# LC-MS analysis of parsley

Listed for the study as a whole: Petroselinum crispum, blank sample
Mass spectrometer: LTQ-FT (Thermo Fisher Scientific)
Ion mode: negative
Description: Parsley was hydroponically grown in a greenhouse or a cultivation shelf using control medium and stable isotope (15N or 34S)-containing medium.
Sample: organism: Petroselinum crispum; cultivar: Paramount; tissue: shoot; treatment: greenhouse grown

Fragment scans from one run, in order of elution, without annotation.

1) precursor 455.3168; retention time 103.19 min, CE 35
{"m_z": [223.2133, 245.1750, 259.1905, 302.2639, 311.3618, 325.0788, 341.2950, 353.3232, 354.2242, 367.3487, 375.3747, 377.2799, 381.3429, 395.3857, 397.3194, 409.3445, 410.8283, 411.4374, 421.4736, 427.4023, 437.5022], "i": [55, 10, 39, 42, 9, 5, 7, 62, 4, 7, 7, 7, 10, 33, 13, 100, 7, 95, 10, 4, 97]}

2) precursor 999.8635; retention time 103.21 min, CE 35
{"m_z": [531.9338, 575.4833, 590.3944, 653.3891, 665.2705, 669.8270, 714.2766, 729.5798, 756.3370, 813.3374, 901.7921, 912.0609, 931.5316, 953.3918, 963.3512, 967.3616, 981.3994, 982.3152], "i": [5, 8, 9, 7, 20, 8, 17, 5, 4, 9, 15, 5, 14, 5, 6, 9, 100, 73]}

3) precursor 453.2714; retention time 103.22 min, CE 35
{"m_z": [407.3443, 409.4154, 434.7552, 435.4289], "i": [100, 4, 6, 16]}

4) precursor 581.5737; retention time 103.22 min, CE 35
{"m_z": [381.1879, 465.5518, 507.5301, 517.5562, 518.7262, 519.4918, 521.5401, 523.4665, 535.4749, 537.4652, 545.3844, 547.6038, 562.6262, 563.5141], "i": [6, 5, 5, 5, 6, 17, 11, 11, 10, 15, 7, 23, 11, 100]}

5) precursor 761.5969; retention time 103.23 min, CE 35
{"m_z": [507.2789, 508.2760, 509.4316, 550.5108, 617.5650, 645.6160, 657.1453, 676.0929, 699.8460, 700.8843, 702.2703, 704.5200, 715.3966, 716.5386, 717.8232, 718.7849, 725.9406, 743.5319, 744.6453, 745.4653, 746.5298, 747.4835], "i": [8, 21, 7, 6, 9, 8, 11, 7, 21, 32, 10, 31, 10, 9, 44, 14, 16, 100, 99, 23, 40, 10]}

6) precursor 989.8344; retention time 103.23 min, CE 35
{"m_z": [575.5240, 773.6825, 854.5856, 930.8379, 946.0120, 947.1405, 972.7881], "i": [17, 52, 38, 60, 35, 100, 71]}

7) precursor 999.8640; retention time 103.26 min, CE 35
{"m_z": [492.2860, 747.4760, 761.6445, 769.3781, 799.6376, 941.9854, 953.9839, 955.5269, 957.5691, 979.8828, 981.5312, 982.4078, 983.7692], "i": [11, 8, 10, 12, 9, 6, 7, 7, 17, 5, 100, 43, 12]}

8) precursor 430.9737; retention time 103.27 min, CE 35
{"m_z": [143.9592, 144.9899, 158.9115, 160.0035, 161.0019, 161.9259, 169.0114, 177.0276, 231.0478, 269.1984, 281.1003, 394.2442, 395.3800, 397.2451, 412.3027, 413.2772, 415.2177, 416.3026], "i": [8, 6, 11, 10, 6, 15, 17, 7, 5, 5, 18, 12, 5, 11, 100, 21, 22, 7]}

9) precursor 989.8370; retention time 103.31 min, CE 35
{"m_z": [577.3796, 701.7604, 727.5975, 920.8243, 928.4426, 929.9824, 947.9456, 971.7654], "i": [29, 23, 17, 23, 10, 29, 26, 100]}

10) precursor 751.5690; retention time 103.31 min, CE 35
{"m_z": [619.7548, 621.4724, 634.8133, 643.0872, 649.4813, 660.0933, 663.4929, 675.5073, 677.5132, 689.5737, 690.5834, 691.6427, 693.7116, 705.6091, 706.5635, 707.7062, 715.4437, 716.6583, 717.6314, 730.8843, 732.7062, 733.6099], "i": [13, 15, 11, 13, 14, 11, 15, 13, 13, 23, 13, 47, 15, 18, 19, 18, 65, 14, 12, 26, 100, 81]}

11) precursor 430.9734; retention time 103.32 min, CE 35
{"m_z": [143.9000, 144.9026, 158.8867, 159.8739, 160.8961, 168.9277, 175.9393, 176.9200, 281.0648, 394.1064, 397.0904, 412.1981, 413.3085, 415.1852], "i": [6, 7, 5, 8, 5, 11, 4, 8, 18, 8, 6, 100, 16, 20]}

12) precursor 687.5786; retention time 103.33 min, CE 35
{"m_z": [323.6564, 452.4968, 533.7288, 547.4950, 561.5615, 601.4413, 604.9226, 606.3427, 609.4912, 621.5126, 627.8482, 629.6169, 631.1988, 631.8499, 642.7527, 643.6847, 645.6442, 654.0952, 661.7251, 671.4767, 672.7210, 673.8278], "i": [5, 5, 7, 6, 6, 6, 18, 6, 5, 7, 6, 14, 5, 5, 9, 100, 49, 6, 10, 58, 6, 7]}

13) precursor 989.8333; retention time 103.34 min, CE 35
{"m_z": [327.1921, 433.5254, 613.8909, 690.0563, 747.5272, 821.4036, 856.1611, 869.9082, 889.6178, 917.6509, 929.4327, 932.1051, 938.0669, 945.9011, 953.5786, 954.3501, 971.4503], "i": [22, 10, 12, 14, 12, 10, 27, 10, 35, 19, 22, 10, 37, 39, 10, 18, 100]}

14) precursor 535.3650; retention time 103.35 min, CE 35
{"m_z": [199.2088, 255.2194, 273.2631, 279.1988, 393.4525, 467.2838, 473.5161, 475.3280, 477.5114, 489.2620, 490.9115, 491.5433, 507.3965, 516.3098, 517.4157, 519.0226], "i": [7, 7, 30, 100, 4, 13, 15, 7, 5, 15, 5, 77, 7, 8, 76, 24]}

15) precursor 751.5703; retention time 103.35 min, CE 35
{"m_z": [409.2780, 579.1807, 593.3554, 621.6109, 629.6820, 634.8499, 637.7894, 663.6672, 688.7747, 689.7480, 690.5680, 691.7458, 704.6232, 705.4104, 706.8857, 707.7081, 715.3842, 716.7585, 721.6479, 731.0731, 732.6551, 733.7277], "i": [9, 11, 7, 10, 7, 11, 8, 14, 11, 15, 10, 33, 17, 12, 12, 25, 66, 8, 15, 14, 73, 100]}

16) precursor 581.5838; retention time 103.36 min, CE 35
{"m_z": [493.5333, 507.5604, 517.6060, 518.5722, 519.5533, 521.4462, 523.5566, 535.6899, 537.4339, 545.4354, 547.5555, 562.9688, 563.5870], "i": [7, 8, 6, 8, 14, 21, 10, 11, 17, 7, 29, 31, 100]}

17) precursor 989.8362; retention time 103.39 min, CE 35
{"m_z": [394.3433, 561.3522, 679.5208, 709.9624, 745.8345, 759.5770, 775.5740, 843.0480, 843.8345, 853.9512, 855.8173, 930.6260, 932.0314, 932.7040, 945.4574, 947.4277, 955.5656, 958.1287, 961.8350, 973.5590], "i": [38, 30, 28, 63, 32, 30, 64, 45, 24, 24, 100, 86, 41, 22, 45, 91, 71, 41, 30, 75]}

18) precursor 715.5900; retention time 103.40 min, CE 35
{"m_z": [461.3693, 462.4912, 699.6413, 700.6065], "i": [49, 28, 78, 100]}

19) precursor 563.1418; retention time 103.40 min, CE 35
{"m_z": [269.0928, 431.1280, 443.1944, 474.2732, 501.6920, 503.4578, 519.4756, 542.9459, 544.3334, 545.4013], "i": [100, 19, 4, 18, 6, 4, 14, 5, 4, 11]}

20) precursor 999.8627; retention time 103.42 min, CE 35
{"m_z": [365.2433, 389.2967, 563.4426, 617.0903, 654.4464, 735.0197, 742.0538, 896.7601, 938.4004, 957.2063, 965.7864, 967.5898, 982.4659, 983.3315, 983.9414], "i": [19, 10, 7, 13, 27, 14, 41, 14, 10, 13, 25, 45, 100, 39, 14]}

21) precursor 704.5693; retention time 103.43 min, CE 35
{"m_z": [448.4866, 449.2682, 450.4921, 465.3965, 585.4711, 600.6789, 612.7349, 615.6898, 620.6749, 636.7311, 641.7584, 643.6091, 645.1830, 658.4077, 659.7029, 660.5983, 672.9255, 685.5140, 686.6606, 687.5698, 688.6563, 689.7111], "i": [9, 38, 17, 6, 6, 6, 7, 5, 9, 9, 41, 15, 7, 9, 44, 45, 6, 81, 100, 43, 48, 10]}

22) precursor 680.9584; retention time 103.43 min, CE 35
{"m_z": [281.0566, 327.3307, 331.1494, 381.0347, 480.9651, 510.4171, 527.5624, 576.5396, 578.7372, 592.7399, 606.3642, 618.7045, 619.6868, 620.8217, 621.7277, 636.0992, 637.0484, 637.9025, 644.1973, 646.6913, 662.6106, 663.5850], "i": [23, 7, 14, 12, 11, 7, 8, 7, 8, 10, 8, 19, 14, 26, 10, 19, 17, 7, 8, 11, 100, 50]}

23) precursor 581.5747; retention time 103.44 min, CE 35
{"m_z": [280.9236, 330.9644, 339.3306, 381.1953, 465.4297, 479.4467, 493.5203, 518.7025, 519.5831, 521.4536, 523.4914, 535.4511, 536.9521, 537.6379, 547.6379, 562.9677, 563.5798, 564.5644], "i": [7, 5, 5, 5, 6, 5, 4, 8, 12, 16, 9, 12, 10, 10, 26, 23, 100, 7]}

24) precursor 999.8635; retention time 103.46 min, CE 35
{"m_z": [461.3141, 556.6887, 668.2845, 677.0126, 732.0940, 794.3937, 828.4283, 899.0240, 946.4767, 964.4285, 972.9937, 982.4180, 983.6360, 985.3167], "i": [33, 34, 26, 21, 30, 21, 26, 21, 36, 36, 25, 92, 100, 23]}

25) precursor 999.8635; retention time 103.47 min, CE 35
{"m_z": [535.5298, 677.1652, 713.1724, 759.4418, 819.9727, 841.4095, 843.3191, 869.9617, 885.9956, 927.8375, 933.9102, 944.5952, 955.3696, 957.9602, 965.7809, 971.5898, 982.0068, 983.7903, 984.4608, 996.0034], "i": [22, 11, 11, 28, 5, 17, 24, 6, 8, 7, 15, 11, 11, 6, 16, 12, 29, 100, 24, 14]}

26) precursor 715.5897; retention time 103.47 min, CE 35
{"m_z": [461.3065, 462.3468, 699.5940, 700.5632], "i": [46, 30, 80, 100]}

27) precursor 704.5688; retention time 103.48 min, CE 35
{"m_z": [449.3810, 450.3254, 451.4659, 452.4924, 601.3742, 613.9676, 615.1700, 616.4431, 636.1818, 641.7322, 642.6636, 643.5788, 650.6062, 657.8499, 659.7350, 660.6578, 667.7578, 685.7402, 686.6403, 687.6580, 688.5681, 689.7286], "i": [39, 12, 6, 6, 9, 7, 7, 9, 6, 28, 8, 9, 7, 9, 76, 34, 8, 100, 81, 57, 51, 17]}

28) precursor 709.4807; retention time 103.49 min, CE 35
{"m_z": [279.2767, 280.2734, 447.3654, 448.2751, 665.7492, 691.6414, 692.6439], "i": [100, 35, 13, 7, 6, 18, 9]}

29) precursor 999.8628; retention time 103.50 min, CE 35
{"m_z": [382.3532, 411.2251, 445.7230, 629.9642, 645.1787, 677.6142, 682.2731, 747.4772, 752.6909, 819.3652, 857.9758, 891.9990, 895.6442, 897.0709, 903.6343, 917.8203, 927.6116, 937.6847, 941.6504, 957.6530, 983.4139, 984.6406], "i": [4, 8, 17, 5, 9, 10, 20, 9, 5, 11, 11, 13, 27, 9, 14, 6, 8, 14, 31, 31, 100, 38]}

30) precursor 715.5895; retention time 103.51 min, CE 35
{"m_z": [461.3720, 699.5759], "i": [40, 100]}

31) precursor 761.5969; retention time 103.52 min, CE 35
{"m_z": [393.2805, 493.4580, 507.2682, 508.3049, 550.4207, 593.7344, 657.2787, 673.5019, 697.0174, 699.5637, 700.3401, 701.3990, 703.5258, 715.6108, 717.0115, 717.8049, 725.5051, 740.9907, 743.6155, 744.6849, 745.6382, 746.5690], "i": [5, 7, 39, 15, 6, 9, 8, 5, 6, 24, 10, 10, 11, 21, 18, 32, 10, 6, 100, 23, 26, 18]}

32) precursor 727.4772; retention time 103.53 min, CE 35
{"m_z": [285.2758, 423.4525, 431.4833, 445.5112, 458.3270, 473.5461, 581.4213, 641.3848, 642.8347, 662.9915, 667.7070, 669.4548, 680.5467, 682.9741, 683.7311, 691.0751, 695.3937, 699.2656, 708.4949, 709.4766, 711.6018, 712.8030], "i": [16, 10, 22, 8, 7, 7, 100, 10, 18, 36, 9, 7, 11, 9, 16, 6, 6, 7, 21, 57, 30, 7]}

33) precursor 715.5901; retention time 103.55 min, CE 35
{"m_z": [461.3595, 699.6271], "i": [42, 100]}

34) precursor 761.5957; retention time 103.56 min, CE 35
{"m_z": [489.4252, 507.3846, 508.3290, 549.5290, 633.7606, 647.7960, 657.4581, 673.7038, 681.7189, 689.5817, 698.7856, 699.7045, 701.5697, 703.6545, 715.7989, 717.0535, 717.8952, 740.7636, 743.5615, 744.5824, 745.6355, 746.5602], "i": [6, 39, 20, 11, 7, 9, 6, 8, 6, 10, 8, 31, 10, 13, 17, 10, 38, 26, 100, 21, 50, 35]}

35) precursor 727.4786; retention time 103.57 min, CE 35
{"m_z": [285.3025, 313.2407, 413.3954, 431.2142, 462.6788, 473.4869, 581.5980, 633.6962, 662.9926, 667.2800, 680.3392, 683.6385, 708.7963, 709.5114, 711.8192], "i": [10, 6, 6, 9, 4, 6, 100, 4, 18, 10, 4, 6, 16, 33, 12]}

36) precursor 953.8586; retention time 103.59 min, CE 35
{"m_z": [699.7916, 700.6251, 938.2761, 938.8781], "i": [36, 69, 13, 100]}

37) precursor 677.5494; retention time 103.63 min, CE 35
{"m_z": [507.3331, 547.4252, 563.4959, 589.6321, 592.8120, 603.4847, 613.0372, 615.5998, 617.4959, 619.4908, 631.4492, 632.7184, 633.5751, 641.7205, 658.5786, 659.6758], "i": [4, 6, 4, 6, 5, 8, 11, 39, 10, 14, 20, 14, 31, 23, 11, 100]}

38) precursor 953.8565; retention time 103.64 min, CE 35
{"m_z": [699.6154, 700.7128, 938.7917], "i": [24, 59, 100]}

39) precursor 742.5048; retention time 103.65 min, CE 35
{"m_z": [412.2296, 724.6140], "i": [100, 13]}

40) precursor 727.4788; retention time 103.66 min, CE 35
{"m_z": [285.2880, 313.3640, 413.3872, 431.2741, 432.4103, 474.2553, 475.2051, 523.2849, 580.3664, 581.5524, 582.4995, 642.8376, 651.5793, 659.7503, 666.7402, 669.6442, 684.4197, 709.3806, 710.2635, 711.6060, 712.5347, 713.6282], "i": [12, 6, 16, 16, 6, 6, 6, 8, 7, 100, 55, 6, 5, 14, 7, 7, 7, 25, 21, 18, 21, 30]}

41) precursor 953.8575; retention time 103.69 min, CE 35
{"m_z": [699.5764, 937.7747], "i": [84, 100]}

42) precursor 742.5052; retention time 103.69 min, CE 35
{"m_z": [412.2343, 724.5953], "i": [100, 10]}

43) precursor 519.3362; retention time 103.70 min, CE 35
{"m_z": [265.0379, 475.3464, 476.4461, 501.4344, 502.5626, 503.3889, 504.4639], "i": [14, 33, 9, 100, 37, 34, 15]}

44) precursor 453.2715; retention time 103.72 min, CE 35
{"m_z": [391.4277, 407.2626, 409.3814, 435.4389], "i": [8, 100, 6, 17]}

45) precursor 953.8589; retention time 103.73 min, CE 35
{"m_z": [699.6364, 937.8389], "i": [77, 100]}

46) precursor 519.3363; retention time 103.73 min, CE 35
{"m_z": [265.1234, 475.3388, 476.3401, 501.4077, 502.4005, 503.4036, 504.4866], "i": [14, 39, 12, 100, 38, 40, 16]}

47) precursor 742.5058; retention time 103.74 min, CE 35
{"m_z": [412.2512, 413.2869, 507.2876, 724.4545, 725.4933], "i": [100, 56, 13, 8, 13]}

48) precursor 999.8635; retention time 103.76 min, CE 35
{"m_z": [489.5214, 535.0835, 635.5559, 737.7042, 777.1737, 791.4357, 875.7413, 920.1720, 940.1165, 953.0979, 956.1176, 981.6921, 982.5282, 984.9374], "i": [18, 12, 16, 7, 22, 8, 33, 8, 24, 8, 15, 41, 100, 9]}

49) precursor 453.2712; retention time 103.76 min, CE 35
{"m_z": [391.4046, 407.3260, 409.3213, 435.2729], "i": [7, 100, 5, 19]}

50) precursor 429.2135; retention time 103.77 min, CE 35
{"m_z": [143.8783, 158.8756, 161.0043, 161.9400, 175.9571, 393.2870, 396.3235, 409.2283, 410.4778, 411.2786, 414.2704], "i": [12, 13, 10, 7, 9, 20, 7, 5, 18, 100, 26]}

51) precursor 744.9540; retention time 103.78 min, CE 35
{"m_z": [412.3441, 413.3158, 414.2845, 508.2219, 680.9590, 726.5782, 727.6926], "i": [15, 25, 30, 5, 100, 9, 6]}

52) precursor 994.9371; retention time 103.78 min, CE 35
{"m_z": [295.1240, 514.0851, 520.4333, 579.6759, 678.3872, 685.5413, 695.3677, 703.3795, 724.3083, 742.4066, 779.5747, 798.6560, 836.2572, 836.9014, 852.6373, 892.2980, 934.6464, 961.4027, 962.6379, 976.0006, 976.7291, 977.5767], "i": [22, 21, 13, 14, 26, 13, 18, 18, 33, 14, 22, 20, 71, 64, 77, 19, 17, 53, 15, 24, 100, 81]}

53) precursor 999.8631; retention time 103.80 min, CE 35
{"m_z": [473.2231, 553.2637, 625.5960, 733.0336, 773.4923, 870.8129, 871.7833, 937.7091, 939.5839, 960.0374, 979.8961, 981.6123, 982.6697], "i": [10, 22, 12, 17, 8, 24, 8, 12, 14, 13, 25, 38, 100]}

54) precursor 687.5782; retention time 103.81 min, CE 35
{"m_z": [627.7969, 641.6721, 642.7208, 670.4551, 671.7964, 672.6490], "i": [6, 22, 100, 17, 13, 5]}

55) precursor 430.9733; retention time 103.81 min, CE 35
{"m_z": [143.9929, 144.9591, 145.9211, 158.9268, 159.9125, 161.8858, 168.9003, 176.1037, 177.0094, 231.1168, 281.0943, 394.1724, 397.0948, 400.1897, 412.2958, 413.3758, 415.2222, 416.2800], "i": [7, 5, 5, 6, 7, 4, 33, 4, 6, 9, 37, 15, 5, 4, 100, 22, 13, 6]}

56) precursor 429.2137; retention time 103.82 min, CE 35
{"m_z": [143.9266, 159.9125, 160.9663, 162.0133, 175.9480, 176.9616, 393.1976, 396.2292, 409.1680, 411.2632, 413.7248, 414.3942], "i": [12, 6, 8, 6, 11, 7, 18, 9, 4, 100, 5, 19]}

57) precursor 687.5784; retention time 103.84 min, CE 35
{"m_z": [627.5750, 641.9703, 642.6551, 670.5047, 671.5650, 672.5997], "i": [6, 21, 100, 6, 9, 6]}

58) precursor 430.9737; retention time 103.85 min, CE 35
{"m_z": [158.9737, 159.9983, 160.9098, 161.9464, 168.9630, 176.0367, 177.0117, 219.0032, 230.9873, 280.9920, 394.3893, 397.3117, 412.2555, 413.3616, 415.3429], "i": [5, 7, 7, 5, 29, 5, 5, 4, 10, 43, 9, 7, 100, 21, 18]}

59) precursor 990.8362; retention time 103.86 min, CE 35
{"m_z": [720.0626, 800.9711, 853.9376, 884.8043, 922.2100, 946.3486, 950.9304, 973.0868], "i": [22, 100, 70, 40, 70, 44, 49, 25]}

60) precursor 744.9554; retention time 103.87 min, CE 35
{"m_z": [412.2631, 413.3559, 414.2805, 681.0054, 726.4933, 727.7629], "i": [11, 14, 14, 100, 5, 4]}

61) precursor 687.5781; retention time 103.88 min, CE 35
{"m_z": [477.3354, 489.4479, 572.2753, 601.3221, 605.1364, 615.3956, 621.4421, 625.0860, 627.8101, 629.5461, 642.6309, 643.6210, 644.9003, 645.7912, 647.5928, 653.1141, 671.6749, 673.7573], "i": [6, 5, 9, 5, 12, 6, 10, 9, 14, 14, 22, 100, 24, 27, 4, 5, 70, 6]}

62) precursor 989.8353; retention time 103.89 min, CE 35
{"m_z": [381.2252, 419.4577, 449.6765, 489.1558, 529.8908, 573.6504, 689.5947, 691.7026, 738.4784, 763.2961, 766.3345, 783.5029, 851.9863, 856.8077, 885.9589, 929.1748, 943.7188, 946.1844, 971.4304, 972.1008], "i": [23, 22, 24, 85, 16, 49, 33, 32, 18, 26, 23, 42, 17, 49, 32, 15, 55, 60, 90, 100]}

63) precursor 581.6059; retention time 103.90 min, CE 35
{"m_z": [381.0977, 507.6163, 519.4178, 521.5336, 523.5845, 535.4521, 537.4305, 545.2249, 547.5421, 563.4426, 564.5577], "i": [4, 7, 14, 13, 13, 9, 21, 6, 19, 100, 7]}
